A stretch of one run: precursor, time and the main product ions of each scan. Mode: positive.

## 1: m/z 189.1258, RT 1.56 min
Product m/z abundance
=======================
79.0557     41
97.0664     30
103.0551    42
105.0684    186
105.0747    94
119.0836    107
133.0639    999
145.1038    37
189.1265    758

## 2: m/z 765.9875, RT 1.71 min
Product m/z abundance
=======================
104.1067    49
459.2466    300
518.3194    999
519.3232    187
765.9829    186

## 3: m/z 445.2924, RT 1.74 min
Product m/z abundance
=======================
59.0687     6
85.0280     8
104.9936    11
223.0483    20
271.2070    8
343.1971    9
389.1271    22
389.1484    22
428.3391    13
445.2917    999

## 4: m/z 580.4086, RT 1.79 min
Product m/z abundance
=======================
104.1076    31
184.0734    123
302.1453    66
497.0890    37
504.3442    113
522.3558    999
550.1615    38
580.4089    144

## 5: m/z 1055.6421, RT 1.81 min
Product m/z abundance
=======================
104.1060    5
475.2188    8
501.2383    15
532.3324    8
533.3334    12
534.2944    115
544.3353    8
545.3385    13
545.3607    5
546.3365    13
560.3096    115
1052.2516   9
1055.6517   999

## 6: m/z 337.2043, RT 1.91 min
Product m/z abundance
=======================
59.0609     68
86.1050     59
89.0610     272
90.0647     91
119.0869    52
122.9730    53
124.9947    36
151.0958    932
152.1012    336
152.9981    59
166.9985    83
170.9906    102
185.0101    44
205.0621    92
216.9493    71
220.1226    95
277.0054    40
277.0296    107
277.2528    53
319.1953    999
319.2733    443
319.3029    86
320.2892    618
335.1468    59
337.2064    674

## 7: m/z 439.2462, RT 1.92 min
Product m/z abundance
=======================
135.0809    36
207.1019    32
319.1937    999
337.2035    231
379.2154    112
379.2506    46
439.2467    284

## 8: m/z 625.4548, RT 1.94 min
Product m/z abundance
=======================
104.1066    203
184.0742    8
325.2017    14
369.2101    9
387.2028    9
466.1833    10
487.1719    24
510.3524    10
569.3461    14
575.4110    92
623.4617    19
625.4536    999

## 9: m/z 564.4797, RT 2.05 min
Product m/z abundance
=======================
74.0961     9
100.1125    148
119.0876    40
133.0848    36
177.1131    21
219.1726    31
228.0507    16
235.1457    8
260.1633    34
279.1178    9
283.1747    97
435.1613    11
504.2572    229
505.2567    47
547.2659    62
564.4814    999

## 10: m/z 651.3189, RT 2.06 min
Product m/z abundance
=======================
119.0896    19
163.1094    45
184.0735    20
219.1725    188
377.0963    50
471.0999    24
533.3348    21
539.1889    62
547.2147    16
549.1660    10
591.2888    27
595.2584    269
633.3486    94
651.3190    999

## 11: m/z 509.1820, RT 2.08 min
Product m/z abundance
=======================
88.1123     18
89.0594     12
104.1066    54
131.0818    14
133.0877    15
147.0218    23
159.0782    62
175.0181    29
184.0712    57
205.0428    14
213.1624    18
215.1408    48
223.0518    172
241.0622    29
279.1164    36
321.0290    54
327.2027    101
335.1785    35
389.1974    61
397.0599    65
451.2227    30
453.1222    393
492.3414    24
509.1851    999

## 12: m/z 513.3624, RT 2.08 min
Product m/z abundance
=======================
86.0971     6
104.1078    31
105.1118    17
125.0001    13
127.0030    23
184.0733    160
185.0757    99
186.0768    120
187.0774    28
330.2917    5
393.1798    6
393.2666    11
431.1834    12
453.1379    18
453.1845    40
455.1575    6
456.1411    9
457.1472    131
471.1344    9
471.1957    39
493.3472    19
493.3640    9
495.3575    90
513.3633    999

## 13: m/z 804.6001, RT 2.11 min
Product m/z abundance
=======================
89.0610     11
104.1070    5
133.0854    34
177.1109    24
221.1372    6
309.1870    6
353.2169    5
397.2424    6
441.2750    6
492.2746    7
503.3082    6
548.2992    9
591.3583    125
787.5798    15
804.6037    999

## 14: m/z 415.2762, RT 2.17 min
Product m/z abundance
=======================
119.0851    68
295.1933    999
313.2039    341
331.2145    39
355.2148    77
355.2508    75
415.2816    218

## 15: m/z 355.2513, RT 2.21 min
Product m/z abundance
=======================
295.1935    999
313.2038    326
331.2151    41

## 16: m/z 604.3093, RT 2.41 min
Product m/z abundance
=======================
104.1070    48
321.2092    242
322.2129    213
339.2194    56
340.2231    64
341.3035    29
487.2785    441
546.3522    865
589.4266    30
604.3110    999

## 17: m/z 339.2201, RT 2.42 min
Product m/z abundance
=======================
114.9603    51
163.1478    34
170.9969    30
185.0094    45
307.2598    120
321.2088    999
339.2197    375

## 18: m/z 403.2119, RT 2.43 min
Product m/z abundance
=======================
284.2738    20
321.2096    537
338.1636    22
339.2213    173
343.2028    130
357.2225    43
361.2045    26
362.2379    50
403.2132    999

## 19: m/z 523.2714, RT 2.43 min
Product m/z abundance
=======================
59.0618     96
104.1068    34
166.0569    31
184.0716    383
185.0744    33
327.1980    48
403.2128    999
421.2272    35
445.3441    41
463.2228    254
463.3052    41
481.2302    79
491.4130    64
505.3633    81
506.3637    148
523.2703    520

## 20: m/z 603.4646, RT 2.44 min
Product m/z abundance
=======================
321.2097    999
339.2208    270
545.4010    147
546.3520    52
603.4643    808

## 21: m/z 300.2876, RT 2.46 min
Product m/z abundance
=======================
57.0748     33
71.0871     28
95.0838     43
130.9371    85
180.9741    74
187.0060    75
244.0642    34
264.2444    71
282.2333    74
283.1757    559
283.2383    55
283.2639    74
300.2869    999

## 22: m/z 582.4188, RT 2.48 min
Product m/z abundance
=======================
184.0726    143
300.2884    34
441.7630    138
506.3606    98
524.3685    999
582.4263    114

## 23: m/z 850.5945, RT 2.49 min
Product m/z abundance
=======================
465.2363    148
487.2790    108
546.3535    625
568.3342    67
850.5894    999

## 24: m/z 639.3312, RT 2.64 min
Product m/z abundance
=======================
337.0232    40
338.0269    44
339.0288    37
393.0858    33
394.0903    53
395.0914    49
471.1232    38
526.1829    130
527.1861    269
582.2457    237
583.2490    999

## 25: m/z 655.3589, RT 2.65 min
Product m/z abundance
=======================
525.1796    42
526.1832    108
581.2424    89
582.2458    409
637.3046    33
638.3080    999

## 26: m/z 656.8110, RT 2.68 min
Product m/z abundance
=======================
393.0869    36
525.1801    98
526.1846    36
527.1868    74
528.1872    77
581.2412    424
582.2463    105
583.2483    197
584.2513    337
637.3039    999
638.3069    230
639.3118    295
640.3132    938
648.2972    36
654.3311    145
656.8085    196

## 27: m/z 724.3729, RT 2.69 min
Product m/z abundance
=======================
88.0768     138
88.1126     104
581.2408    9
637.3038    22
722.0510    10
724.3771    999

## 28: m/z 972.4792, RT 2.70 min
Product m/z abundance
=======================
581.2414    131
637.3038    999
638.3076    187
654.3300    257
655.3329    47
972.4783    134

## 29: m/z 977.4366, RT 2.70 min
Product m/z abundance
=======================
659.2858    999
659.7856    33
660.2898    199
977.4351    679

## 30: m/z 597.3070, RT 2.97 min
Product m/z abundance
=======================
59.0628     131
269.1396    6
403.2108    7
455.1326    150
458.2804    12
537.2856    38
579.3527    18
597.3080    999

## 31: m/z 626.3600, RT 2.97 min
Product m/z abundance
=======================
88.0774     48
88.1125     280
159.0788    40
175.0130    14
231.0799    17
483.1941    22
539.2543    146
626.3586    999

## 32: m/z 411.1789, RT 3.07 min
Product m/z abundance
=======================
105.0696    36
121.1010    31
133.0640    438
215.1027    41
267.2639    35
329.2426    999
347.2949    178
351.3035    159
361.3069    54
393.3753    70
411.1795    468

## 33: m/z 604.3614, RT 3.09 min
Product m/z abundance
=======================
59.0639     44
73.0741     16
74.0977     74
119.0865    31
133.0830    44
391.1907    63
427.3006    295
435.1808    40
441.3231    40
458.2138    20
481.2075    21
484.2152    63
487.2800    217
531.2662    198
544.2408    89
546.3470    74
546.3563    297
569.3184    68
587.3244    454
587.3472    46
587.3939    46
604.3605    999

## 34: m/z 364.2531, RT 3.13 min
Product m/z abundance
=======================
323.2243    999
329.2946    138
341.2346    350
347.3041    86
364.2552    47

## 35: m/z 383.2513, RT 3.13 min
Product m/z abundance
=======================
323.2236    999
341.2341    343
359.2450    34
383.2510    208

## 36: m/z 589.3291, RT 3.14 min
Product m/z abundance
=======================
59.0615     128
59.0691     18
59.0766     18
309.2016    184
426.3255    25
507.4113    41
531.2645    14
571.3983    86
571.4725    14
589.3209    999

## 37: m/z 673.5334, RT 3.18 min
Product m/z abundance
=======================
329.2421    999
367.2807    194
389.2619    49
613.5045    59
673.5331    573

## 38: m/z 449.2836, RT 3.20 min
Product m/z abundance
=======================
104.9922    120
315.2278    88
367.2806    999
389.2600    311
449.2816    204

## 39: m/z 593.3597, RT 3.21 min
Product m/z abundance
=======================
251.0431    51
307.1080    85
363.1698    246
419.2305    143
449.2880    11
475.2969    78
491.3700    8
533.3297    18
534.2617    12
593.3603    999

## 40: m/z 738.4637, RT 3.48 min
Product m/z abundance
=======================
100.1133    26
101.1172    10
102.1279    150
184.0722    7
297.1230    7
555.3995    7
581.2625    6
581.2864    12
582.2769    6
583.2820    13
637.3206    29
638.3422    31
638.3649    7
639.3510    75
651.3564    13
653.2019    7
660.8639    13
736.0894    21
738.4562    999

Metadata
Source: Ovis aries
Run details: dose: high; material: plasma; treatment: gestational BPA
Data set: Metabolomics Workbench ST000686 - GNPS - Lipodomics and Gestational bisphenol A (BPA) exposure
